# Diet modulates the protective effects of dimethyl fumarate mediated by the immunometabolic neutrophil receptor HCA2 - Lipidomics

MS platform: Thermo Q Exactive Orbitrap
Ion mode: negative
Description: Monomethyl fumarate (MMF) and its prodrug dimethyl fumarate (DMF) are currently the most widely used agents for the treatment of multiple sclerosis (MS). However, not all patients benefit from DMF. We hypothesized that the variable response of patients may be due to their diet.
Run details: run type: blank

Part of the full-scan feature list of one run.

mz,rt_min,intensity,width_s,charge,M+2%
366.870,0.50,2.0e4,10,-,-
502.633,1.27,4.3e4,8,-,-
794.425,1.27,4.1e4,6,-,-
257.820,1.27,3.8e4,9,-,-
560.592,1.27,3.3e4,6,-,-
444.674,1.27,3.3e4,6,-,-
504.631,1.27,3.2e4,6,-,-
261.893,1.27,3.2e4,9,-,-
255.823,1.27,3.1e4,9,-,-
500.636,1.27,3.0e4,8,-,-
562.589,1.27,2.9e4,6,-,-
442.677,1.27,2.8e4,8,-,-
792.428,1.27,2.8e4,6,-,-
558.595,1.27,2.2e4,6,-,-
798.419,1.27,2.0e4,6,-,-
446.672,1.27,2.0e4,6,-,-
263.890,1.27,1.9e4,9,-,-
564.586,1.27,1.8e4,6,-,-
506.627,1.27,1.7e4,6,-,-
810.399,1.29,5.4e4,6,-,-
377.086,1.29,4.8e4,9,1,36
341.109,1.29,4.7e4,9,1,-
812.396,1.29,4.3e4,6,-,-
826.374,1.29,4.0e4,6,-,-
576.566,1.29,3.8e4,6,-,-
808.403,1.29,3.7e4,6,-,-
828.370,1.29,3.4e4,6,-,-
518.607,1.29,3.4e4,7,-,-
824.377,1.29,3.0e4,7,-,-
814.394,1.29,2.9e4,6,-,-
460.649,1.29,2.9e4,7,-,-
520.605,1.29,2.8e4,7,-,-
578.563,1.29,2.7e4,6,-,-
830.367,1.29,2.6e4,6,-,-
516.610,1.29,2.5e4,7,-,-
574.569,1.29,2.4e4,6,-,-
458.652,1.29,2.3e4,7,-,-
806.407,1.29,2.0e4,6,-,-
462.646,1.29,1.7e4,7,-,-
634.525,1.29,1.7e4,6,-,-
343.996,1.31,3.3e4,8,-,-
842.347,1.31,2.2e4,6,-,-
844.344,1.31,1.8e4,6,-,-
327.895,1.34,2.1e4,8,-,-
325.898,1.34,1.9e4,8,-,-
291.126,1.42,3.6e4,11,1,-
364.967,1.42,1.8e4,8,-,-
283.156,1.49,2.2e4,20,-,-
289.107,1.54,4.4e4,9,1,-
389.032,1.54,3.7e4,9,1,11
465.228,1.54,3.2e4,7,1,-
311.089,1.54,2.6e4,9,1,-
587.136,1.54,2.6e4,9,1,-
457.020,1.54,2.3e4,9,1,-
665.080,1.54,1.8e4,9,1,-
487.053,1.54,1.7e4,9,1,-
435.030,1.57,1.7e4,10,1,-
483.153,1.59,2.4e4,12,1,-
267.161,1.64,6.4e4,11,1,-
373.954,1.64,2.9e4,10,1,43
383.983,1.64,2.2e4,7,1,-
519.150,1.69,5.6e4,11,1,5
309.171,1.71,6.5e4,10,1,4
304.914,1.71,6.5e4,35,-,-
318.930,1.71,3.5e4,31,-,-
431.221,1.71,3.4e4,8,1,20
566.838,1.71,2.5e4,5,-,-
456.862,1.71,2.5e4,11,-,-
524.850,1.71,2.3e4,24,-,-
514.894,1.71,2.1e4,20,-,-
294.180,1.71,2.0e4,5,-,-
528.910,1.71,1.9e4,16,-,-
440.890,1.71,1.8e4,13,-,-
393.229,1.73,2.3e4,11,-,-
511.184,1.73,1.9e4,12,-,-
387.287,1.76,2.4e4,10,1,-
491.091,1.93,1.8e4,13,-,-
611.101,1.95,4.0e4,8,-,-
547.053,1.95,3.5e4,10,-,-
405.050,1.95,2.8e4,8,-,-
299.163,1.95,2.7e4,10,-,-
525.063,1.95,2.2e4,10,-,-
679.089,1.95,2.1e4,11,-,-
423.111,1.95,2.0e4,11,-,-
683.244,1.95,1.7e4,7,-,-
469.110,1.97,6.9e4,8,1,-
463.093,1.97,6.1e4,11,1,-
345.168,1.97,5.8e4,8,-,-
401.123,1.97,5.5e4,11,1,-
361.133,1.97,4.4e4,10,1,-
599.068,1.97,4.1e4,10,-,-
531.081,1.97,3.8e4,10,-,-
403.053,1.97,3.7e4,8,-,-
275.165,1.97,3.2e4,10,-,-
543.114,1.97,2.8e4,11,-,-
698.911,1.97,2.6e4,8,-,-
627.074,1.97,2.4e4,10,-,-
673.073,1.97,2.4e4,11,-,-
763.263,1.97,2.4e4,6,-,-
615.256,1.97,2.4e4,7,-,-
